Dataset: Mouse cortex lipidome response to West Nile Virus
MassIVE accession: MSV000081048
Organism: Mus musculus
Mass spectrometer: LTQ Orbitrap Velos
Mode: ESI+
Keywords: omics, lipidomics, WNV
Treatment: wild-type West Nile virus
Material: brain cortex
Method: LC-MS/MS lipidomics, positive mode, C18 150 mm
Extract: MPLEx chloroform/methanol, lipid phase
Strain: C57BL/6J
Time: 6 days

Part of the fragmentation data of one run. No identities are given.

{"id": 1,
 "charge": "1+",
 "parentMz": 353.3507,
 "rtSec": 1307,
 "mz_values": [209.0140,211.2514,215.0902,227.0710,245.2971,263.2941,265.1601,281.2917,292.9736,295.2510,317.2820,323.1555,335.2198,336.2114],
 "intensity_values": [5,9,5,5,8,20,10,25,5,14,17,6,100,18]}

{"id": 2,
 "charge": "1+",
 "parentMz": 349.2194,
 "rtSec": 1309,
 "mz_values": [170.0783,208.0325,264.2007,265.2226,266.0923,331.1887,332.2535,333.2393],
 "intensity_values": [13,32,3,6,57,8,100,5]}

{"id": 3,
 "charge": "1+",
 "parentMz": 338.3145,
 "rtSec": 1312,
 "mz_values": [163.2117,177.1014,184.0318,212.0456,221.2621,235.1944,240.0670,254.1777,266.1877,279.0502,281.2074,303.3290,306.2584,321.2626],
 "intensity_values": [11,12,13,8,9,13,14,11,8,10,9,47,27,100]}

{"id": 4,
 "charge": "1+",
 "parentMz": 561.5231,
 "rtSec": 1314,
 "mz_values": [245.3028,253.1841,281.2507,282.3551,416.4231,429.2715,433.3340,453.0585,476.2965,501.3528,503.2807,529.4364,543.3563,544.6780],
 "intensity_values": [11,10,55,39,11,12,19,13,12,23,24,23,100,24]}

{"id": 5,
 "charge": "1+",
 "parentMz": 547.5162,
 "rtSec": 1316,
 "mz_values": [120.9653,146.9812,147.9850,176.1643,207.9985,341.3027,342.3072,443.2589,461.2608,487.2776,488.2808,530.5114,547.5111],
 "intensity_values": [3,100,7,4,7,23,54,5,13,8,55,4,4]}

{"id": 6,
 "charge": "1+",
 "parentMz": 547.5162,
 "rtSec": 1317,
 "mz_values": [280.2098,340.2943,487.2487,488.2996,489.0544,529.6224,530.5244],
 "intensity_values": [5,4,19,100,4,9,10]}

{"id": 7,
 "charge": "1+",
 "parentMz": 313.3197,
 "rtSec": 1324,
 "mz_values": [81.1176,83.1177,183.2060,200.9878,205.1219,221.2542,227.0982,238.2656,239.2217,257.2766,269.3156,281.2436,295.3112,296.2412],
 "intensity_values": [24,7,38,12,10,13,21,12,60,41,7,15,100,14]}

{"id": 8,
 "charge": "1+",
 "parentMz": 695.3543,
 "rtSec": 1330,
 "mz_values": [184.1277,292.2385,390.2092,555.7304,598.3773,609.4663,637.5371,638.6551,640.2796,651.6749,660.3727,677.8048,678.4814,679.3937],
 "intensity_values": [17,23,18,35,40,20,93,90,23,20,33,30,100,41]}

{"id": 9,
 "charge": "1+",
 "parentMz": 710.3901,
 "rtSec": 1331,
 "mz_values": [183.9337,261.0532,390.3740,423.4542,437.1350,487.1585,530.6438,612.5959,613.8053,650.3861,651.3395,654.2800,682.4470,692.3427],
 "intensity_values": [50,45,27,52,32,37,37,100,50,45,45,99,79,48]}

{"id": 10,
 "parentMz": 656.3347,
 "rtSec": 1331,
 "mz_values": [110.8856,133.0643,142.0266,184.0733,341.3037,400.9994,425.3248,449.9295,508.4350,515.3741,525.1500,581.2352,600.2739,639.3120],
 "intensity_values": [5,23,9,9,100,5,59,5,5,36,7,11,7,7]}

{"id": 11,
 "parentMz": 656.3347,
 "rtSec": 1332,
 "mz_values": [267.2511,347.0077,353.3291,357.3729,389.2931,395.2805,468.3652,478.1098,515.4878,558.4735,600.4064,609.6902,614.5510,639.3718],
 "intensity_values": [9,9,6,6,7,8,7,18,10,30,20,10,6,100]}

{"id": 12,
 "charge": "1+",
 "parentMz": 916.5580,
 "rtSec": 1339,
 "mz_values": [184.0725,393.0828,525.1799,581.2407,637.3023],
 "intensity_values": [4,5,21,100,31]}

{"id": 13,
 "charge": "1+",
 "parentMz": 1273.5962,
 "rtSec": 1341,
 "mz_values": [525.1599,581.2310,637.3218,638.0706],
 "intensity_values": [13,38,100,4]}

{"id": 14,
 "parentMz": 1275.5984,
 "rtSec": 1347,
 "mz_values": [525.2784,526.3401,581.3612,582.2554,583.2333,583.9019,637.2960,638.2972,639.4470],
 "intensity_values": [14,15,30,42,14,4,46,100,58]}

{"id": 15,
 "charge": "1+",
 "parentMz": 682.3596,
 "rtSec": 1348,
 "mz_values": [469.0938,525.1818,526.1832,581.2413,582.2448,637.3064,638.3072],
 "intensity_values": [4,5,15,24,100,4,55]}

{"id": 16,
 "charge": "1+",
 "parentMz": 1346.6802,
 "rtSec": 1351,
 "mz_values": [659.3444,885.9204,964.0272,1256.9966,1300.8363],
 "intensity_values": [80,55,25,100,38]}

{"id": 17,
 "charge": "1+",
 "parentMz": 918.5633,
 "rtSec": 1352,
 "mz_values": [184.0727,393.0800,407.9636,469.0992,509.1310,525.1642,526.1811,527.1869,581.2390,582.2463,583.2476,637.3027,638.3047,639.3106],
 "intensity_values": [72,8,7,11,11,9,27,12,62,100,90,11,40,34]}

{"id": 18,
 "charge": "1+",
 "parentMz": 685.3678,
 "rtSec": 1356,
 "mz_values": [398.3490,401.1075,430.2634,542.8722,583.4469,606.6317,630.2788,638.5236,639.6374,640.4684,641.1188,667.5697],
 "intensity_values": [4,5,3,4,7,3,5,3,18,100,7,4]}

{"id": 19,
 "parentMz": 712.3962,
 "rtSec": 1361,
 "mz_values": [184.0123,341.3759,444.1557,445.2633,571.4397,614.4469,632.6173,636.4795,653.4263,654.3768,676.6053,694.4187,696.5630,701.2306],
 "intensity_values": [59,25,21,34,100,32,24,49,48,27,27,78,22,53]}

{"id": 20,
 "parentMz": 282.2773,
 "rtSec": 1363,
 "mz_values": [142.0973,164.0888,222.1789,227.1092,247.2826,265.1845,266.1011,282.2764],
 "intensity_values": [15,6,8,5,29,63,15,100]}

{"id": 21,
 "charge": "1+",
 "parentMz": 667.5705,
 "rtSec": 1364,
 "mz_values": [256.1018,261.0889,276.2834,278.2380,279.1806,280.2372,294.1922,296.2255,354.2626,370.3270,591.5325,609.5448,622.2878,659.0701],
 "intensity_values": [17,11,13,14,25,19,37,100,22,21,97,74,14,13]}

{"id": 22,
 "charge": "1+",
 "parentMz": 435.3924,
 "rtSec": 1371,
 "mz_values": [154.0358,171.0741,322.8318,400.3376,418.3364,418.9824],
 "intensity_values": [47,100,5,4,81,3]}

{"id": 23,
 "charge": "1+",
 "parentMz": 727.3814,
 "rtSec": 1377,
 "mz_values": [104.1066,184.0726,219.1734,313.1192,328.9583,369.1812,487.2765,543.4030,557.2048,613.2671,614.2707,669.3293,670.3334,727.3713],
 "intensity_values": [7,28,7,6,7,37,9,7,20,82,14,100,22,6]}

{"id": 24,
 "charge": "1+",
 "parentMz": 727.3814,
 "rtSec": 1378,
 "mz_values": [261.0274,387.9762,414.1310,449.4525,460.1763,525.5576,585.4104,629.5932,667.5851,669.4540,671.3862,683.4111,708.4082,709.3278],
 "intensity_values": [28,20,22,20,26,17,33,46,93,91,25,100,71,89]}

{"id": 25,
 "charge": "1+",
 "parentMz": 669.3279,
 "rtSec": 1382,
 "mz_values": [181.0255,189.0307,245.0929,283.1086,284.1119,313.1192,314.1224,369.1816,370.1849,557.2054,558.2081,613.2672,614.2711,669.3293],
 "intensity_values": [23,3,8,12,7,27,18,73,71,24,53,25,100,5]}

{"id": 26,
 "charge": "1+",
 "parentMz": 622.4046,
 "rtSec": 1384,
 "mz_values": [133.0495,184.0197,189.1814,237.1927,340.0533,416.1663,433.5302,451.8181,465.2514,563.3994,566.3990,594.3085,604.5844,605.6773],
 "intensity_values": [13,87,15,14,100,14,19,14,15,31,19,80,33,15]}

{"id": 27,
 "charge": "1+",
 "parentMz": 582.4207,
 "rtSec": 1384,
 "mz_values": [147.1165,239.0463,337.0228,338.0263,393.0851,394.0885,441.3190,469.1157,470.1196,525.1791,526.1825],
 "intensity_values": [4,6,22,15,25,27,3,8,20,17,100]}

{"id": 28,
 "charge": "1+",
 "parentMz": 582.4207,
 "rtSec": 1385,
 "mz_values": [525.2182,526.2199,527.1988],
 "intensity_values": [18,100,11]}

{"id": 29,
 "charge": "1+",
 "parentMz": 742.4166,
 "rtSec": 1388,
 "mz_values": [184.0727,261.1591,283.2621,313.1206,341.3061,369.1808,375.1709,431.2344,557.2033,600.4213,613.2675,660.2944,669.3296,699.4330],
 "intensity_values": [81,4,4,7,6,42,22,6,23,7,86,5,100,6]}

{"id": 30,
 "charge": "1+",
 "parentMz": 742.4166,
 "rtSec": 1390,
 "mz_values": [184.0195,450.2717,547.4396,600.4243,618.6427,619.7529,669.4712,670.4850,672.4558,682.6047,699.5214,700.6044,723.5804,725.4434],
 "intensity_values": [8,7,9,12,7,7,34,100,10,9,9,53,18,12]}
